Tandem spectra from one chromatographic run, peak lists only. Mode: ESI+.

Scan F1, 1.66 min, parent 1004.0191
* 943.978;10000
* 944.964;1570
* 945.009;1428
* 515.805;1129
* 223.089;1058
* 397.000;1023
* 581.254;900
* 520.482;847
* 509.383;829
* 157.086;793
* 519.129;706
* 527.173;688
* 862.959;670
* 901.991;652
* 943.885;652
* 781.617;635
* 946.045;617
* 607.952;600
* 891.323;600
* 594.892;582
* 581.812;511

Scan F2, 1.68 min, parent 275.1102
* 275.110;10000
* 257.134;2495
* 229.995;1018
* 239.115;998
* 192.955;938
* 269.017;938
* 241.153;818
* 263.124;659
* 273.155;419

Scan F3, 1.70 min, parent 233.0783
* 116.080;10000
* 231.228;6954

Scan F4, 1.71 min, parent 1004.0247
* 944.000;10000
* 945.003;2084
* 86.063;1853
* 405.005;1368
* 945.992;1221
* 321.925;1200
* 665.940;1095
* 451.282;1074
* 430.144;1031
* 659.206;1031
* 566.968;969
* 843.125;969
* 807.985;947
* 620.955;863
* 775.098;842
* 748.066;821
* 311.837;779
* 944.126;526
* 654.888;484

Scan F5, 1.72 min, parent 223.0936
* 223.091;10000
* 218.965;1947
* 178.124;1801
* 187.072;1801
* 115.999;1241
* 179.093;1192
* 174.103;997
* 97.993;974
* 194.995;803
* 159.968;706
* 207.051;535

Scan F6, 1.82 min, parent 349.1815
* 327.154;10000
* 237.013;8953
* 186.086;7671
* 313.125;7554
* 325.198;7089
* 180.105;6512
* 185.081;5582
* 289.072;5347
* 289.174;4883
* 217.077;4533
* 251.073;4533
* 308.148;4418
* 317.281;3256
* 216.976;2441

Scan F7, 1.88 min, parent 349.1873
* 349.185;10000
* 185.082;3445
* 211.082;1633
* 189.084;1432
* 109.098;1298
* 195.115;1230
* 320.917;1163
* 327.150;1163
* 208.126;1119
* 289.057;671
* 317.193;492
* 192.991;447
* 185.240;380

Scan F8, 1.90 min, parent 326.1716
* 326.168;10000
* 168.070;1482
* 314.209;1438
* 213.137;1351
* 306.158;1329
* 265.225;1198
* 211.064;1155
* 281.157;1155
* 254.147;1068
* 183.152;1046
* 285.282;1002
* 174.124;980
* 265.134;937
* 266.172;741
* 117.087;719
* 280.153;676
* 319.157;610
* 195.134;370
* 178.114;349

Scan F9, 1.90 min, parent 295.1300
* 295.131;10000
* 166.087;5869
* 120.075;3252
* 99.078;1956
* 165.047;1858
* 185.104;1858
* 293.173;1711
* 187.095;1687
* 235.117;1663
* 167.091;1638
* 232.093;1638
* 182.089;1467
* 121.104;1296
* 196.107;1272
* 289.168;1174
* 276.161;1027
* 235.142;1002
* 279.002;831

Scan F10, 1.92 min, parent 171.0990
* 171.101;10000
* 144.099;2515
* 142.985;1589
* 110.038;549

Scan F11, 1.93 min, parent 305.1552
* 137.056;10000
* 272.241;5400
* 200.161;4526
* 264.120;4445
* 202.132;4128
* 239.026;3970
* 267.155;3889
* 303.128;3651
* 213.002;3494
* 251.191;3174
* 243.236;2619
* 287.116;2381
* 276.892;1587

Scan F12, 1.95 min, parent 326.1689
* 326.165;10000
* 265.153;2135
* 82.945;1248
* 133.085;1128
* 298.183;1098
* 280.137;1083
* 181.043;812
* 173.987;797
* 282.057;722
* 281.171;662
* 251.134;632
* 246.095;587
* 173.151;556
* 235.132;541
* 169.077;496
* 225.101;451
* 286.007;451
* 264.163;406
* 108.041;316
* 308.741;211

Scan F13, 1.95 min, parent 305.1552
* 137.052;10000
* 169.080;6308
* 267.105;4384
* 286.174;4156
* 303.161;4000
* 245.039;3848
* 285.298;3771

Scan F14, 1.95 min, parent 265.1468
* 265.143;10000
* 93.069;2710
* 97.098;2637
* 234.152;2234
* 247.125;2161
* 207.127;1868
* 248.138;1831
* 226.102;1208

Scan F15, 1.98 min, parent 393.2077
* 393.204;10000
* 86.093;1417
* 164.105;1118
* 242.986;850
* 373.187;834
* 299.137;803
* 333.162;771
* 375.091;771
* 303.185;693
* 371.132;693
* 150.023;677
* 391.198;677
* 388.223;362
* 388.432;252

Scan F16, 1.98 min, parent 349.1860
* 349.190;10000
* 185.081;2515
* 345.286;1195
* 294.212;1053
* 139.035;896
* 328.110;896
* 309.150;707
* 186.094;660
* 228.173;613
* 286.130;582
* 303.177;582
* 347.173;566
* 234.119;519
* 347.143;472
* 327.154;440

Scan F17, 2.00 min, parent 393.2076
* 393.213;10000
* 245.186;1680
* 199.115;1335
* 248.965;1260
* 219.147;1088
* 340.043;1088
* 167.039;916
* 391.148;916
* 213.105;878
* 149.020;840
* 303.099;801
* 237.057;649
* 280.158;477
* 328.111;458
* 391.244;382
* 346.190;344

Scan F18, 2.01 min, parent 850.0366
* 808.003;10000
* 850.049;3123
* 809.011;2927
* 675.994;1647
* 635.972;1317
* 543.965;1244
* 451.972;1036
* 227.924;988
* 777.784;903
* 563.961;842
* 368.991;817
* 245.935;805
* 225.007;793
* 236.962;768
* 471.965;756
* 248.925;683
* 297.927;683
* 677.010;659
* 442.012;646
* 501.033;610
* 655.968;610
* 175.983;585

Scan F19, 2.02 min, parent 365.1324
* 365.134;10000
* 363.159;3792
* 299.126;1726
* 139.052;1187
* 189.162;1171
* 149.019;1094
* 259.029;1078
* 321.164;1078
* 199.152;1032
* 321.123;986
* 363.220;940
* 156.034;909
* 347.159;894
* 231.124;878
* 201.107;801
* 167.063;755
* 245.134;740
* 207.049;709
* 155.077;647
* 223.059;632
* 363.105;601
* 159.101;555

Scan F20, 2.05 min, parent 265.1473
* 175.064;10000
* 166.060;9180
* 229.125;7808
* 123.041;7261
* 217.121;7261
* 120.075;6303
* 205.031;5889
* 187.113;4793

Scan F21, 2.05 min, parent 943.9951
* 943.994;10000
* 501.157;1719
* 365.093;1622
* 510.900;1599
* 448.132;1527
* 314.068;1479
* 658.009;1432
* 479.129;1384
* 311.060;1360
* 376.891;1169
* 489.101;1002
* 494.072;955
* 575.095;836
* 592.226;764
* 212.081;740
* 247.078;740
* 445.000;740
* 502.122;692
* 317.234;668
* 565.180;668
* 404.337;406
* 924.748;334

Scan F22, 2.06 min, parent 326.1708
* 280.158;10000
* 133.085;6725
* 297.060;1861
* 177.110;1787
* 254.163;1613
* 125.098;1589
* 285.271;1464
* 268.276;1415
* 308.257;1166
* 127.112;1092
* 283.260;1067
* 317.179;1017
* 319.137;1017
* 265.165;943
* 265.246;943
* 281.094;943
* 224.098;894
* 183.133;844
* 262.132;546

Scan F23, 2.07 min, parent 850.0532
* 807.996;10000
* 850.048;3442
* 675.974;1627
* 809.008;1404
* 175.993;1010
* 451.944;950
* 563.965;822
* 319.929;814
* 159.075;634
* 809.999;574
* 583.963;565
* 329.152;557
* 636.002;548
* 285.921;522
* 227.938;514
* 523.954;505
* 237.966;497
* 291.086;479
* 543.952;454
* 474.945;445
* 460.988;437
* 462.006;437

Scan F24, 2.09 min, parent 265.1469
* 265.146;10000
* 247.137;2839
* 165.055;2561
* 166.083;2561
* 116.076;2006
* 218.181;1666
* 223.092;1636
* 141.021;1512
* 249.106;1420
* 165.089;1204
* 235.134;1142
* 223.126;1111
* 229.121;1111

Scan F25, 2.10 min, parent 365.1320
* 321.118;10000
* 167.071;6755
* 171.101;4704
* 303.102;4596
* 363.158;4432
* 305.107;3515
* 120.078;3459
* 341.238;3243
* 251.079;3026
* 306.246;3026
* 249.103;2920
* 129.051;2756
* 343.184;2756
* 363.260;2756
* 106.050;2649
* 182.073;2595
* 362.178;2487
* 197.131;2378
* 175.108;2216
* 299.122;2108
* 319.107;2055
* 345.150;1784

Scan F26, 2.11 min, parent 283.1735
* 133.086;10000
* 177.110;5714
* 249.152;3405
* 89.059;3163
* 253.095;2705
* 178.121;2280
* 265.140;2280
* 153.092;2190
* 195.127;2190
* 257.263;1977
* 99.043;1825
* 245.092;1703
* 111.122;1673
* 248.064;1551
* 243.226;1429
* 209.190;973
* 249.181;882
* 267.870;730
* 244.226;578

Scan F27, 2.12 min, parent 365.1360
* 365.141;10000
* 363.168;8506
* 321.124;3430
* 277.108;2793
* 238.075;1405
* 185.078;1332
* 281.189;1150
* 329.122;1058
* 314.100;1022
* 233.126;1003
* 319.165;1003
* 233.078;949
* 252.067;949
* 296.097;912
* 184.056;894
* 233.160;894
* 218.143;858
* 243.091;821
* 361.214;767
* 306.164;712
* 241.236;675
* 243.132;620

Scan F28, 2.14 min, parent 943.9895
* 943.994;10000
* 267.026;1619
* 411.163;1157
* 303.094;1103
* 419.018;997
* 510.922;872
* 296.882;854
* 311.144;818
* 545.893;801
* 544.137;783
* 419.144;765
* 415.156;712
* 904.154;712
* 503.163;676
* 937.679;676
* 921.987;659
* 567.361;641
* 867.646;641
* 305.100;623
* 781.063;605
* 474.081;569
* 941.235;498

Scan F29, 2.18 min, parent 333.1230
* 149.062;10000
* 167.071;8777
* 168.072;7661
* 197.110;4789
* 329.193;4521
* 288.099;3669
* 331.207;3618
* 274.880;3457
* 314.276;3457
* 225.092;3192
* 198.153;3085
* 303.181;2926
* 150.061;2818
* 147.067;2659
* 271.089;2554
* 315.141;2341
* 316.125;2287
* 237.078;1862
* 295.191;1596
* 247.082;1436

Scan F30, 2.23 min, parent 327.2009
* 89.059;10000
* 280.168;8414
* 325.162;7845
* 283.168;6644
* 221.128;5379
* 133.084;5190
* 177.109;4747
* 285.278;4621
* 312.121;4621
* 127.155;4557
* 176.115;3922
* 282.154;3859
* 178.121;3796
* 304.197;3606
* 195.116;3543
* 90.065;3480
* 211.147;2784
* 283.060;2784
* 303.282;2658
* 165.047;2405
* 265.129;2405
* 261.271;2088

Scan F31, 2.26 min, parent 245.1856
* 86.095;10000
* 198.133;6935
* 87.101;6451
* 185.078;5565
* 99.078;5484
* 121.099;5242
* 132.099;5082
* 199.177;4676
* 229.143;4676
* 187.004;4275
* 129.092;4033
* 158.014;3951
* 212.130;2904

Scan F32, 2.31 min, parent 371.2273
* 371.231;10000
* 133.085;5674
* 177.109;4380
* 327.201;2401
* 369.143;1899
* 290.103;1847
* 221.145;1794
* 325.202;1794
* 195.090;1715
* 272.145;1688
* 191.092;1583
* 355.169;1425
* 284.177;1320
* 337.203;1293
* 276.134;1214
* 318.154;1214
* 346.091;1214
* 211.141;1187
* 185.133;1161
* 273.067;1108
* 356.163;1108
* 369.294;1029

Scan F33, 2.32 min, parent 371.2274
* 133.081;10000
* 177.115;6572
* 327.202;6084
* 117.056;4944
* 331.109;3912
* 134.080;3368
* 329.197;3098
* 251.056;2716
* 172.060;2607
* 321.158;2391
* 349.169;2228
* 131.068;2173
* 369.209;1848
* 296.154;1413
* 369.158;978
* 199.068;760

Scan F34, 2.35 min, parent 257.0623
* 257.063;10000
* 220.206;750
* 237.218;750
* 118.093;570
* 95.087;530
* 181.158;522
* 179.122;505
* 89.055;497
* 157.116;432
* 165.087;416
* 115.075;399
* 255.229;359
* 243.064;350
* 101.058;342
* 183.094;302
* 203.105;285

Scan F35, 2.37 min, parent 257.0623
* 257.063;10000
* 219.212;1313
* 237.220;1040
* 255.233;894
* 97.099;757
* 139.107;657
* 97.065;602
* 195.205;602
* 123.117;566
* 199.149;475
* 121.062;420
* 167.109;420
* 89.056;402
* 180.100;365
* 164.074;328
* 165.088;310
* 154.074;192

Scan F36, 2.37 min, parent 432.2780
* 415.253;10000
* 133.084;4700
* 416.265;3608
* 177.114;3347
* 187.052;2181
* 269.151;2181
* 298.206;2181
* 329.088;2030
* 170.996;1993
* 197.074;1993
* 287.078;1917
* 328.202;1917
* 371.227;1804
* 304.085;1767
* 169.100;1730
* 322.145;1730
* 203.134;1691
* 415.198;1691
* 343.162;1616
* 429.316;1616
* 286.055;1579
* 132.974;1504

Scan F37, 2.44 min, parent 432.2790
* 415.254;10000
* 133.085;8047
* 432.275;7407
* 177.111;5801
* 303.086;2915
* 416.248;2856
* 304.083;2449
* 221.083;2362
* 124.075;2303
* 267.055;2274
* 317.109;2274
* 332.155;2100
* 285.135;1749
* 129.103;1720
* 267.132;1691
* 156.083;1661
* 195.075;1604
* 319.121;1604
* 389.150;1516
* 263.174;1428
* 203.092;1342
* 397.248;1342

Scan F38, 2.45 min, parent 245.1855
* 245.182;10000
* 130.046;3582
* 173.132;3347
* 194.073;3188
* 116.076;2834
* 95.089;2795
* 139.053;2795
* 188.076;1890
* 199.177;1890
* 99.042;1851
* 229.131;1851
* 167.139;1812
* 227.086;1771
* 185.093;1693
* 115.033;591
* 187.075;551

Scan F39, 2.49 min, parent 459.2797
* 177.110;10000
* 133.085;8765
* 209.119;5840
* 245.116;5239
* 265.167;4343
* 107.046;3999
* 175.097;3816
* 203.071;3369
* 371.232;3342
* 191.107;3052
* 149.058;2842
* 225.110;2710
* 295.102;2578
* 167.073;2473
* 329.151;2421
* 173.094;2316
* 327.201;2131
* 183.105;2053
* 163.079;2026
* 263.128;1974
* 253.039;1658
* 185.093;1578

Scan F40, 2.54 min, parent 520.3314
* 520.324;10000
* 503.303;3347
* 133.083;2625
* 223.082;1509
* 443.173;1488
* 265.152;1364
* 504.311;1281
* 209.081;1260
* 283.148;1157
* 163.057;1136
* 338.100;1136
* 87.046;1074
* 185.083;1053
* 251.010;1053
* 459.205;1053
* 134.086;1013
* 518.290;971
* 257.133;950
* 459.248;930
* 501.226;909
* 337.095;889
* 262.159;847

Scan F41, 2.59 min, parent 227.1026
* 227.102;10000
* 127.072;5911
* 189.045;3167
* 141.087;1793
* 193.061;1597
* 156.105;1233
* 173.136;1149
* 209.147;1149
* 210.155;1149
* 169.083;1120
* 191.184;1009
* 212.985;700

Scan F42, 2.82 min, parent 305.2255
* 305.224;10000
* 132.106;644
* 130.049;621
* 122.037;554
* 89.060;531
* 281.033;501
* 261.022;479
* 231.058;471
* 189.158;427
* 246.176;382
* 107.067;344
* 214.095;329
* 151.096;307
* 280.174;277
* 303.122;240
* 288.191;105

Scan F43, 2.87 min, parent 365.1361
* 365.135;10000
* 167.070;1771
* 197.013;1549
* 277.094;1221
* 349.204;1129
* 304.142;997
* 153.055;971
* 181.054;945
* 155.113;892
* 342.084;892
* 349.177;853
* 123.046;827
* 171.146;827
* 91.057;787
* 322.176;787
* 323.136;775
* 320.101;735
* 161.058;722
* 161.132;709
* 189.039;709
* 235.992;682
* 311.229;682

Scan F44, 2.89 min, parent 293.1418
* 293.139;10000
* 234.072;3838
* 275.256;3579
* 291.150;3579
* 235.004;3247
* 205.089;3025
* 291.123;2693
* 151.077;2620
* 197.101;2510
* 188.067;2472
* 193.062;2472
* 252.989;2472
* 158.081;2399
* 276.214;2399
* 196.075;2362
* 135.069;2288
* 207.056;2177
* 274.216;2103
* 194.998;2067
* 202.109;1919
* 284.059;1808
* 256.154;1624

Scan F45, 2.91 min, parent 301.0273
* 301.029;10000
* 275.048;3271
* 276.055;1088
* 199.013;779
* 227.099;709
* 188.090;681
* 267.157;674
* 257.033;548
* 90.062;527
* 263.165;520
* 285.202;520
* 127.075;506
* 255.210;485
* 142.087;471
* 198.078;414
* 158.058;400
* 160.094;400
* 258.253;393
* 299.020;386
* 256.197;379
* 283.156;372
* 149.052;365

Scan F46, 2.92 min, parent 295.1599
* 89.058;10000
* 121.028;9783
* 139.037;9495
* 177.113;6332
* 213.002;4674
* 239.105;4280
* 133.084;3921
* 277.126;3777
* 259.240;3560
* 232.018;3128
* 243.012;2769
* 231.119;2625
* 231.022;2553
* 293.137;2446
* 293.111;2266
* 248.148;2194
* 167.070;2158
* 169.084;2050
* 243.207;2050
* 249.033;2050
* 131.082;2014
* 251.114;2014

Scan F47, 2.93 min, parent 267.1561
* 267.156;10000
* 249.111;2290
* 250.118;271
* 265.141;145
* 231.095;103

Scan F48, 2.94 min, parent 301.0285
* 301.027;10000
* 275.046;2507
* 188.087;989
* 236.018;862
* 213.005;692
* 181.015;662
* 199.014;607
* 148.072;480
* 221.158;425
* 241.135;388
* 189.108;382
* 107.082;377
* 299.182;370
* 237.058;352
* 267.109;352
* 231.065;346
* 259.050;340
* 298.054;340
* 231.011;334
* 194.998;328
* 95.051;316
* 256.097;316

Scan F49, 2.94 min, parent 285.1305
* 285.134;10000
* 225.223;1617
* 247.244;1555
* 283.162;1353
* 269.141;1213
* 167.102;1166
* 101.057;1120
* 121.027;1104
* 265.145;1011
* 94.058;902
* 261.246;902
* 99.041;871
* 268.155;840
* 270.148;840
* 265.202;809
* 123.081;793
* 283.266;778
* 226.114;606
* 168.098;591
* 207.162;591
* 238.141;591
* 237.210;576

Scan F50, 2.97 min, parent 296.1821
* 139.038;10000
* 133.082;8268
* 231.020;3990
* 177.114;3820
* 257.245;3556
* 213.005;3340
* 214.012;2884
* 176.983;2740
* 175.094;2691
* 194.999;2475
* 195.128;2332
* 87.044;2092
* 265.160;2092
* 140.045;2018
* 277.143;1971
* 133.052;1850
* 219.069;1827
* 199.072;1802
* 121.028;1778
* 107.073;1730
* 221.125;1730
* 199.124;1683

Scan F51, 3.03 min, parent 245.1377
* 245.135;10000
* 227.129;1462
* 121.098;1100
* 189.110;884
* 190.117;884
* 91.055;828
* 125.096;828
* 198.184;612
* 126.103;590
* 207.093;510
* 201.150;453
* 228.138;385
* 217.135;363
* 218.132;272

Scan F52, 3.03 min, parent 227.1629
* 137.092;10000
* 109.095;8174
* 127.111;7421
* 136.075;7205
* 103.062;6990
* 191.147;6237
* 149.128;5268
* 209.159;4732
* 186.056;3763
* 113.964;2903
* 210.185;1290

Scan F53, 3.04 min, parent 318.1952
* 89.058;10000
* 133.085;6553
* 177.113;4167
* 159.093;2747
* 170.057;1583
* 297.097;1543
* 223.139;1483
* 265.162;1443
* 179.124;1383
* 278.223;1343
* 167.032;1323
* 238.995;1283
* 283.170;1223
* 130.063;1182
* 255.037;1143
* 263.122;1143
* 274.161;1102
* 270.203;1082
* 117.086;1062
* 272.095;1062
* 237.222;1042
* 157.083;1002

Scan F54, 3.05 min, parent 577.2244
* 577.223;10000
* 575.212;2947
* 337.104;2910
* 303.089;2081
* 205.109;1731
* 495.778;1565
* 403.170;1362
* 197.075;1344
* 329.198;1307
* 523.276;1289
* 289.138;1234
* 338.076;1234
* 163.109;1215
* 363.172;1197
* 270.092;1160
* 445.187;1124
* 373.221;1068
* 269.134;994
* 385.125;994
* 191.142;976
* 382.203;976
* 129.102;958

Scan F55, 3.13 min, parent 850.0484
* 807.994;10000
* 808.988;2888
* 809.015;2469
* 675.982;2024
* 543.979;1620
* 248.917;1417
* 137.055;1161
* 431.949;1025
* 446.188;972
* 627.300;958
* 533.174;931
* 175.985;918
* 388.150;864
* 445.184;837
* 426.269;797
* 270.134;782
* 317.941;782
* 391.041;782
* 563.971;782
* 177.090;769
* 329.980;756
* 589.238;729

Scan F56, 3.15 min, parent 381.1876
* 381.191;10000
* 248.140;7617
* 177.110;6406
* 254.154;3203
* 187.104;3047
* 379.186;3008
* 231.050;2812
* 327.264;2812
* 178.114;2656
* 373.217;2656
* 263.142;2578
* 271.166;2422
* 175.097;2344
* 319.191;2344
* 285.147;2305
* 311.209;2305
* 297.159;2188
* 145.047;2148
* 245.099;2031
* 133.084;1914
* 206.102;1914
* 284.142;1914

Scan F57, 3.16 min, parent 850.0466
* 807.999;10000
* 850.037;5122
* 809.002;3403
* 693.988;1527
* 675.995;1320
* 461.993;1048
* 655.964;996
* 267.073;970
* 373.136;867
* 188.955;854
* 247.929;841
* 328.969;815
* 362.106;789
* 357.019;776
* 158.092;750
* 254.977;750
* 451.949;750
* 696.997;750
* 349.994;724
* 543.967;724
* 403.955;685
* 350.979;673

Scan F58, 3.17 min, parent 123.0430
* 123.042;10000
* 81.069;1499
* 86.877;1499
* 113.961;1242

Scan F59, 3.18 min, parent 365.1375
* 365.136;10000
* 363.180;2388
* 363.150;2019
* 167.068;1356
* 363.246;1263
* 250.150;1155
* 245.085;1110
* 184.072;1017
* 304.225;986
* 251.130;925
* 139.052;909
* 326.235;878
* 185.083;847
* 179.076;832
* 207.126;832
* 159.084;817
* 200.100;817
* 329.221;801
* 345.183;801
* 284.159;786
* 209.107;755
* 252.193;755

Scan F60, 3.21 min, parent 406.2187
* 406.216;10000
* 133.092;3857
* 89.061;3059
* 177.112;2766
* 263.175;2101
* 305.152;2101
* 339.198;1968
* 146.094;1915
* 370.291;1862
* 164.103;1835
* 178.125;1809
* 189.160;1809
* 147.064;1782
* 192.078;1755
* 114.140;1702
* 234.971;1649
* 247.142;1622
* 149.064;1569
* 211.093;1543
* 396.230;1489
* 103.034;1462
* 174.108;1462

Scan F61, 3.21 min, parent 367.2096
* 367.205;10000
* 365.139;7324
* 365.198;3662
* 309.169;2194
* 349.191;1710
* 149.089;1549
* 350.197;1409
* 271.133;1368
* 317.207;1227
* 189.095;1127
* 266.202;1107
* 265.102;1066
* 319.042;1066
* 343.162;1066
* 195.120;1046
* 351.218;986
* 305.168;966
* 347.180;945
* 257.009;905
* 193.128;885
* 347.142;724
* 315.195;704

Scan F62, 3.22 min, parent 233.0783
* 215.132;10000
* 233.075;7319

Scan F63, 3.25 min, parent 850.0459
* 808.006;10000
* 850.052;4880
* 809.005;2280
* 675.969;1707
* 245.931;1163
* 676.971;880
* 228.921;742
* 319.937;734
* 332.979;719
* 268.013;681
* 431.976;658
* 563.965;658
* 236.952;574
* 286.142;574
* 514.129;558
* 212.088;551
* 227.924;505
* 343.116;505
* 230.910;497
* 656.976;497
* 483.233;490
* 655.981;482

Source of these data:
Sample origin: Homo sapiens
Instrument: maXis
Preparation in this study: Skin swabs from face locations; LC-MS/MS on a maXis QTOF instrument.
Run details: material: facial skin swab; time: day 1, 0 hours after first use; treatment: Colgate facial cleanser
Dataset: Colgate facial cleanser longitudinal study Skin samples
